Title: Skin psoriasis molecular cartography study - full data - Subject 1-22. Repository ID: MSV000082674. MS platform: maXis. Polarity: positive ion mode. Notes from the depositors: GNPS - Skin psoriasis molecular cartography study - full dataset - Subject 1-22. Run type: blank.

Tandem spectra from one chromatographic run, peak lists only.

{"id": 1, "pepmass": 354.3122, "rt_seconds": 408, "peak_list": [[93.043,24],[95.015,31],[99.062,73],[101.054,26],[111.119,26],[113.077,44],[117.070,27],[129.072,26],[147.086,46],[149.099,43],[163.118,25],[205.158,25],[303.277,40],[313.296,157],[314.308,39],[331.303,1000],[332.306,216],[349.310,66]]}

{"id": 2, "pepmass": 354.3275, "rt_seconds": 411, "peak_list": [[75.030,54],[95.086,31],[103.063,30],[103.077,36],[117.073,64],[131.092,49],[136.085,30],[153.153,32],[211.037,34],[212.031,30],[295.139,39],[313.291,216],[314.293,51],[330.287,35],[331.302,1000],[332.305,250],[333.308,50],[349.310,88]]}

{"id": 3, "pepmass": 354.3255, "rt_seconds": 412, "peak_list": [[89.043,27],[93.039,42],[99.064,52],[111.115,32],[117.069,51],[118.071,26],[131.084,26],[135.081,34],[221.069,28],[226.205,31],[313.291,229],[313.330,31],[314.293,33],[331.303,1000],[332.298,269],[332.354,43],[333.307,55],[349.313,101]]}

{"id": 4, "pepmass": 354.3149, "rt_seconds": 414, "peak_list": [[81.003,22],[88.031,32],[97.050,33],[97.096,24],[99.061,35],[117.079,30],[119.090,27],[121.069,49],[131.088,46],[147.082,53],[177.131,25],[229.202,27],[313.293,182],[314.300,59],[331.303,1000],[332.306,222],[333.307,34],[349.315,50]]}

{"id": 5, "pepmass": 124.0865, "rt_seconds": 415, "peak_list": [[97.075,38],[124.086,1000]]}

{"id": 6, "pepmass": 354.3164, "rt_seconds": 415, "peak_list": [[87.026,45],[95.012,42],[97.049,74],[111.119,87],[117.075,91],[129.079,42],[131.090,139],[147.081,92],[169.032,43],[265.213,45],[313.291,122],[314.298,158],[331.303,897],[332.304,233],[333.302,43],[349.312,93],[350.318,74],[354.317,1000]]}

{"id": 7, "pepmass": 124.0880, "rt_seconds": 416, "peak_list": [[123.043,37],[124.037,429],[124.087,1000],[124.311,28],[124.432,18]]}

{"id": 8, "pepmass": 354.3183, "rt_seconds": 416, "peak_list": [[95.016,41],[97.046,48],[113.077,37],[117.073,78],[121.064,44],[125.134,41],[131.088,76],[147.082,115],[251.274,44],[313.290,192],[314.294,48],[331.302,1000],[332.305,104],[332.331,71],[333.296,57],[349.307,69],[350.313,37],[354.317,885]]}

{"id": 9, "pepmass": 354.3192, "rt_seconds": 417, "peak_list": [[95.016,45],[98.107,25],[99.063,56],[117.077,38],[122.042,33],[131.087,28],[147.083,43],[161.105,30],[311.278,26],[313.289,122],[314.299,55],[315.290,35],[331.302,965],[332.305,216],[333.299,27],[349.311,103],[350.312,28],[354.319,1000]]}

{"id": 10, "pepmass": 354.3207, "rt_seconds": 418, "peak_list": [[95.017,45],[103.056,42],[117.075,85],[129.081,28],[131.091,51],[135.082,33],[184.083,28],[249.261,30],[251.266,43],[313.291,148],[314.292,36],[331.303,1000],[332.303,224],[333.301,73],[337.274,33],[349.311,134],[350.317,46],[354.320,980]]}

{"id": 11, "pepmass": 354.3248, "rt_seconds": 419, "peak_list": [[77.004,24],[95.013,54],[99.062,31],[101.042,21],[112.066,22],[113.077,40],[117.072,34],[131.086,48],[146.108,29],[147.082,29],[159.119,23],[251.269,20],[313.291,214],[314.298,40],[331.302,1000],[332.306,214],[333.297,43],[349.315,112]]}

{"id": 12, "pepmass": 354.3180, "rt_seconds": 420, "peak_list": [[77.007,23],[93.037,34],[95.017,49],[99.062,38],[117.076,54],[147.083,22],[189.161,20],[313.293,118],[314.293,28],[331.302,1000],[332.308,129],[333.313,49],[349.311,101],[350.311,28],[354.318,995]]}

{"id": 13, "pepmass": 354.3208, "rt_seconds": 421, "peak_list": [[90.974,32],[99.059,34],[117.069,76],[118.078,31],[131.091,90],[145.105,31],[147.083,27],[167.184,32],[247.209,28],[303.272,31],[313.295,152],[314.295,56],[331.305,1000],[332.305,289],[333.309,115],[338.349,28],[349.314,88],[354.320,814]]}

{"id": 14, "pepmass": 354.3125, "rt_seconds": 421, "peak_list": [[95.014,34],[97.035,26],[97.049,21],[111.120,24],[113.080,21],[115.075,20],[117.071,25],[131.090,30],[132.063,21],[147.080,51],[313.296,157],[314.297,24],[331.303,1000],[332.303,220],[333.296,35],[349.310,96],[350.322,29]]}

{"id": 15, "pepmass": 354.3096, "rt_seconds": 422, "peak_list": [[95.014,36],[107.050,21],[117.075,32],[131.088,54],[135.082,47],[147.083,84],[197.171,22],[265.231,23],[313.293,238],[314.301,55],[331.302,1000],[332.304,208],[333.299,64],[349.307,112]]}

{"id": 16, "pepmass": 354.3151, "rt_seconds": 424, "peak_list": [[95.017,81],[97.100,36],[101.039,24],[113.031,23],[131.088,39],[201.177,23],[251.279,26],[253.293,29],[264.250,26],[295.287,24],[313.293,246],[315.293,25],[331.301,1000],[332.304,266],[333.302,92],[349.309,98],[350.315,42],[354.319,871]]}

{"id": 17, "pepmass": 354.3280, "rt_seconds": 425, "peak_list": [[84.079,22],[90.044,31],[95.017,59],[97.103,29],[111.118,51],[117.072,23],[121.078,20],[131.085,27],[139.146,26],[147.085,66],[313.291,197],[314.290,60],[331.303,1000],[332.306,344],[333.309,38],[338.340,21],[349.315,80],[350.312,38]]}

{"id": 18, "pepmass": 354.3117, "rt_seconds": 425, "peak_list": [[85.104,26],[95.017,36],[99.063,36],[111.117,45],[113.079,26],[117.072,35],[131.090,63],[147.085,51],[149.102,32],[163.119,25],[294.268,22],[313.294,172],[314.302,27],[331.303,1000],[332.305,254],[333.306,34],[335.296,24],[349.309,77]]}

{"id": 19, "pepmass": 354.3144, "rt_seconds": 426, "peak_list": [[77.007,72],[95.014,34],[99.063,64],[117.073,42],[118.070,45],[131.086,88],[132.089,32],[147.085,50],[169.139,46],[181.196,37],[313.293,209],[314.289,68],[331.303,1000],[332.307,202],[333.309,35],[349.311,66],[350.326,40],[354.318,798]]}

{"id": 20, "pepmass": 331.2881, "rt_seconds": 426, "peak_list": [[96.093,75],[121.067,96],[123.118,100],[124.118,46],[207.112,161],[207.131,172],[239.234,1000],[240.238,90],[257.243,283],[289.040,94],[313.270,462],[314.299,40],[329.247,40]]}

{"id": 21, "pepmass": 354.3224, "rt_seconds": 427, "peak_list": [[79.021,34],[95.013,43],[99.064,65],[101.042,35],[109.100,35],[117.073,57],[131.090,96],[147.080,39],[153.159,38],[195.146,46],[221.231,37],[313.291,158],[314.289,104],[331.303,1000],[332.305,252],[333.302,49],[349.312,43],[354.320,924]]}

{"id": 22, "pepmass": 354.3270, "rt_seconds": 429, "peak_list": [[85.045,25],[93.035,21],[116.054,23],[117.073,55],[131.090,43],[141.165,35],[147.083,43],[156.143,22],[229.194,22],[295.288,29],[313.290,235],[314.302,32],[330.285,25],[331.303,1000],[332.304,157],[333.309,54],[349.312,71],[350.318,22]]}

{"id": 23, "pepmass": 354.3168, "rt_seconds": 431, "peak_list": [[89.044,28],[95.015,52],[99.061,94],[101.041,41],[117.073,75],[131.089,62],[163.116,29],[251.271,46],[285.259,42],[295.280,30],[313.294,202],[314.290,47],[331.303,972],[332.308,234],[333.303,87],[336.307,32],[349.314,56],[354.318,1000]]}

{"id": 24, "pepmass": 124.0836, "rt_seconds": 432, "peak_list": [[123.096,109],[124.037,141],[124.087,1000],[124.265,37]]}

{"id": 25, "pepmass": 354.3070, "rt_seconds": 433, "peak_list": [[79.022,28],[95.013,50],[97.102,29],[99.061,36],[113.080,45],[127.095,29],[131.088,121],[139.150,28],[271.253,26],[285.262,40],[295.283,38],[313.292,255],[314.292,50],[315.294,32],[331.304,1000],[332.307,222],[333.296,35],[349.316,91]]}

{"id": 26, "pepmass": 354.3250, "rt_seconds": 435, "peak_list": [[97.099,59],[99.061,56],[100.066,45],[117.073,117],[121.074,41],[131.091,73],[135.083,54],[147.079,55],[149.101,62],[153.104,43],[161.104,44],[211.047,47],[313.290,256],[314.300,113],[331.301,1000],[332.301,187],[333.307,99],[349.311,67]]}

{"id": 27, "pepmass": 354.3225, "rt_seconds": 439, "peak_list": [[79.021,21],[95.016,27],[99.061,40],[111.065,33],[117.071,58],[131.088,70],[135.085,31],[147.080,54],[313.291,162],[314.292,58],[331.303,1000],[332.304,336],[333.298,50],[349.313,112],[350.317,24]]}

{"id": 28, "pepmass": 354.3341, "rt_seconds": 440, "peak_list": [[95.017,25],[99.062,37],[113.079,52],[117.073,38],[118.076,26],[131.087,33],[147.084,55],[295.280,28],[313.294,197],[331.302,1000],[332.306,153],[333.306,76],[349.319,58],[350.320,25]]}

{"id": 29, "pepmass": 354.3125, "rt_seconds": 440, "peak_list": [[95.016,53],[111.064,25],[113.079,26],[117.073,39],[131.089,43],[135.084,33],[147.082,44],[163.116,22],[295.282,30],[313.292,168],[314.299,33],[315.296,26],[331.302,1000],[332.304,293],[333.305,46],[349.313,69],[354.317,812]]}

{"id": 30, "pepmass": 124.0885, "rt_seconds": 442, "peak_list": [[117.070,8],[124.088,1000]]}

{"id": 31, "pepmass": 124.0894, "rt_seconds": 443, "peak_list": [[123.090,25],[124.039,105],[124.087,1000],[124.275,17],[124.338,10]]}

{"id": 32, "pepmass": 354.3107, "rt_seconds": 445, "peak_list": [[95.017,53],[99.065,44],[117.073,53],[131.087,83],[147.080,31],[163.111,24],[261.224,21],[313.293,200],[314.297,37],[331.303,1000],[332.309,283],[333.308,80],[349.316,57],[350.316,27]]}

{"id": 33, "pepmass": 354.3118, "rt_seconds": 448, "peak_list": [[95.018,63],[97.044,20],[97.101,38],[99.065,44],[101.042,23],[114.085,20],[117.074,33],[131.089,41],[147.083,21],[313.293,182],[314.302,25],[331.302,1000],[332.302,183],[333.307,38],[349.310,67]]}

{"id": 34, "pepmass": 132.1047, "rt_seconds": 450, "peak_list": [[86.099,191],[132.104,1000]]}

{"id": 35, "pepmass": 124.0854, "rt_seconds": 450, "peak_list": [[123.091,54],[124.035,348],[124.088,1000]]}

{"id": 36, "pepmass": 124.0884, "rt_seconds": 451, "peak_list": [[123.064,50],[123.100,42],[124.036,90],[124.087,1000]]}

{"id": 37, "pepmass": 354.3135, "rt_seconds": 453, "peak_list": [[95.016,44],[99.066,44],[113.077,41],[117.071,51],[125.132,22],[131.089,49],[135.082,23],[147.083,56],[285.259,23],[295.282,44],[313.289,152],[314.294,32],[331.301,1000],[332.303,282],[333.314,45],[349.307,73],[350.318,34],[354.318,920]]}

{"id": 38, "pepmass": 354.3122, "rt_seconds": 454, "peak_list": [[95.015,34],[99.062,50],[111.113,22],[117.073,64],[127.096,37],[131.086,77],[145.102,21],[147.082,34],[253.289,27],[285.269,22],[313.293,198],[314.295,54],[329.296,28],[331.302,1000],[332.303,284],[333.304,60],[349.313,55],[354.317,948]]}

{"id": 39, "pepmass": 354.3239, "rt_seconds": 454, "peak_list": [[83.085,21],[87.025,30],[95.018,46],[97.045,24],[97.101,39],[99.060,48],[101.042,23],[117.073,80],[131.090,47],[147.083,33],[159.119,43],[313.290,155],[314.295,64],[331.302,1000],[332.302,234],[333.311,34],[349.309,71],[350.323,24]]}

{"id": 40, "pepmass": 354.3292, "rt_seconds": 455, "peak_list": [[95.020,27],[113.076,44],[117.071,42],[121.070,28],[131.090,62],[145.100,22],[293.264,22],[295.284,35],[313.293,174],[314.300,42],[331.303,1000],[332.304,213],[349.315,97],[350.316,30]]}

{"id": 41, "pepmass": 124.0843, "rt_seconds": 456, "peak_list": [[123.094,67],[123.880,12],[124.038,115],[124.087,1000]]}

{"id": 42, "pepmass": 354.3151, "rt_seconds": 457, "peak_list": [[95.019,27],[97.100,25],[99.062,29],[112.060,27],[117.073,40],[121.066,22],[131.088,47],[147.082,34],[149.096,22],[313.288,200],[314.296,41],[331.301,1000],[332.304,189],[333.299,26],[349.309,77],[350.314,26],[354.318,793]]}

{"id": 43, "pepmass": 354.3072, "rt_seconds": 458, "peak_list": [[93.034,25],[97.100,52],[99.063,56],[113.031,26],[113.076,41],[117.072,39],[131.089,42],[147.086,39],[149.097,24],[167.177,23],[313.293,209],[314.295,62],[331.303,1000],[332.305,352],[333.307,34],[336.308,24],[349.313,106],[350.321,26]]}

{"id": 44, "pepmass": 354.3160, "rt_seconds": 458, "peak_list": [[93.037,32],[95.016,73],[99.063,32],[113.081,19],[117.079,22],[125.129,31],[131.088,47],[135.084,20],[147.083,46],[313.295,241],[314.287,52],[315.289,26],[331.304,954],[332.303,293],[333.305,59],[349.306,42],[350.314,35],[354.318,1000]]}

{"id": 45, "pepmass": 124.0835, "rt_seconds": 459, "peak_list": [[107.061,23],[124.087,1000]]}

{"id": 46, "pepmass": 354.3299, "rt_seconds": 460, "peak_list": [[89.043,25],[95.013,46],[99.062,52],[111.115,21],[117.071,57],[121.070,21],[129.070,41],[131.088,46],[313.290,203],[314.294,56],[331.301,1000],[332.301,196],[333.301,82],[349.310,55],[350.318,30]]}

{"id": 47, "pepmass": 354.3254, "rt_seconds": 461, "peak_list": [[75.027,21],[77.005,21],[95.016,47],[99.064,20],[131.089,27],[149.098,24],[313.292,223],[314.293,60],[331.303,1000],[332.306,173],[333.302,67],[349.317,50],[350.313,28]]}

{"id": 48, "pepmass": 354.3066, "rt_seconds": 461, "peak_list": [[93.034,20],[95.014,42],[97.043,23],[97.099,34],[99.060,25],[113.074,21],[117.072,63],[127.093,24],[131.086,49],[145.102,22],[147.080,35],[313.290,131],[314.290,41],[331.298,1000],[332.304,193],[333.298,64],[349.311,135],[350.309,33]]}

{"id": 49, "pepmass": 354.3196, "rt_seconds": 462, "peak_list": [[95.016,21],[101.043,48],[113.077,40],[117.070,32],[129.073,31],[131.090,53],[147.083,132],[295.287,29],[313.294,203],[314.295,36],[315.287,21],[331.302,1000],[332.308,175],[333.309,50],[349.315,94],[354.320,927]]}

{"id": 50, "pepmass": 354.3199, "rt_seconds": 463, "peak_list": [[77.005,37],[89.044,23],[95.016,61],[97.047,20],[99.063,27],[113.077,27],[117.072,45],[131.090,35],[145.104,31],[147.086,37],[313.290,256],[314.296,34],[331.303,927],[332.304,206],[333.312,64],[349.313,63],[354.319,1000]]}

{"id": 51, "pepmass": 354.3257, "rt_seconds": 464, "peak_list": [[97.048,23],[113.077,40],[117.072,37],[131.089,42],[147.087,25],[295.285,28],[313.292,183],[314.299,51],[331.303,1000],[332.306,192],[333.312,38],[349.314,55],[350.306,26]]}

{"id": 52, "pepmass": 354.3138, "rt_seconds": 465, "peak_list": [[95.017,58],[97.049,31],[99.061,30],[111.058,23],[111.117,27],[117.073,64],[118.073,55],[131.086,51],[147.083,25],[253.288,28],[313.291,210],[314.295,46],[329.267,27],[331.302,1000],[332.307,287],[333.305,63],[349.311,88],[354.318,983]]}

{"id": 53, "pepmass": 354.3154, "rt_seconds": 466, "peak_list": [[75.025,25],[95.015,36],[99.060,55],[117.073,118],[131.089,103],[147.084,54],[149.108,30],[163.115,30],[313.293,260],[314.300,48],[315.293,25],[331.302,1000],[332.307,320],[333.302,28],[333.327,29],[349.312,83],[350.319,28],[354.319,912]]}

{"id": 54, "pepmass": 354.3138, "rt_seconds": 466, "peak_list": [[79.020,26],[95.015,49],[99.063,26],[113.079,37],[117.072,49],[131.089,67],[251.273,20],[313.287,164],[314.295,69],[331.302,961],[332.305,247],[333.305,39],[349.311,74],[350.317,26],[354.319,1000]]}

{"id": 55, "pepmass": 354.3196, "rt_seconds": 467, "peak_list": [[95.016,33],[95.089,22],[99.061,24],[131.090,35],[147.083,36],[313.294,161],[314.299,58],[331.303,1000],[332.307,196],[333.322,31],[349.313,59],[354.319,808]]}

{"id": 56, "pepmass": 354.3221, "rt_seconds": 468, "peak_list": [[77.007,20],[95.015,75],[99.061,34],[101.043,21],[113.079,25],[117.072,62],[131.091,46],[135.083,45],[147.084,21],[295.276,22],[313.292,171],[314.297,67],[331.302,966],[332.305,296],[333.314,32],[349.316,91],[350.313,32],[354.318,1000]]}

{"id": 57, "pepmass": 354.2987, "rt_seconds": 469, "peak_list": [[95.015,44],[99.064,24],[113.079,38],[117.074,56],[121.068,23],[131.088,49],[135.084,49],[147.085,51],[177.136,25],[295.280,27],[313.295,233],[314.299,66],[331.304,1000],[332.307,173],[333.306,50],[349.317,66]]}

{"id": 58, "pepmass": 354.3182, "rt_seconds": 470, "peak_list": [[95.015,37],[99.061,33],[101.045,23],[113.080,40],[117.072,62],[121.070,22],[131.090,64],[147.084,37],[149.101,35],[163.113,20],[295.283,34],[313.290,269],[314.294,68],[331.302,1000],[332.303,232],[333.307,53],[349.313,142],[354.317,832]]}

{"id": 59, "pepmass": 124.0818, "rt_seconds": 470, "peak_list": [[105.011,1000],[119.019,1000]]}

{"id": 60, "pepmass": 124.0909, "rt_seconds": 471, "peak_list": [[83.064,17],[124.087,1000]]}

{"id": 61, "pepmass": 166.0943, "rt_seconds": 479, "peak_list": [[124.086,1000],[148.080,125],[149.059,89],[151.015,193]]}

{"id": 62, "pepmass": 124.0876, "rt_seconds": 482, "peak_list": [[123.092,80],[124.037,126],[124.086,1000]]}

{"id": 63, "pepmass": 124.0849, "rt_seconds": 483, "peak_list": [[123.091,57],[124.037,111],[124.087,1000],[124.164,9]]}

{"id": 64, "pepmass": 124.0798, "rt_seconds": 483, "peak_list": [[115.963,1000]]}

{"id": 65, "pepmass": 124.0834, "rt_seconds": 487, "peak_list": [[115.963,12],[124.086,1000]]}

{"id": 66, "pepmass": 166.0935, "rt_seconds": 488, "peak_list": [[124.087,1000],[125.073,121],[126.077,129]]}

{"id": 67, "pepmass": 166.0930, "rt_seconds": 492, "peak_list": [[124.087,190],[125.095,74],[166.096,1000]]}

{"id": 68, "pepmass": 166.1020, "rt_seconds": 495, "peak_list": [[124.086,213],[125.080,50],[166.098,1000]]}

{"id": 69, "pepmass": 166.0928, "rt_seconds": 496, "peak_list": [[107.050,150],[124.088,1000],[125.067,117]]}

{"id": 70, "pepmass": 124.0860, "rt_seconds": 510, "peak_list": [[107.061,7],[124.087,1000]]}

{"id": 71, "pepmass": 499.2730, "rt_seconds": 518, "peak_list": [[93.069,149],[168.035,212],[205.129,187],[265.164,144],[277.182,96],[284.816,177],[329.169,99],[352.870,86],[429.221,136],[455.298,121],[456.307,126],[457.304,134],[461.965,154],[475.394,235],[476.380,174],[481.247,106],[496.349,93],[499.270,1000]]}

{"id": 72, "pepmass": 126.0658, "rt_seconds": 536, "peak_list": [[85.028,97],[126.068,1000]]}

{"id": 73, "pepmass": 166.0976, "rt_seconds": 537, "peak_list": [[107.012,20],[124.089,156],[125.085,24],[148.085,19],[166.096,1000]]}

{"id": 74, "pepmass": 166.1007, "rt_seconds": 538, "peak_list": [[123.050,35],[123.090,61],[124.089,366],[148.085,55],[166.098,1000]]}
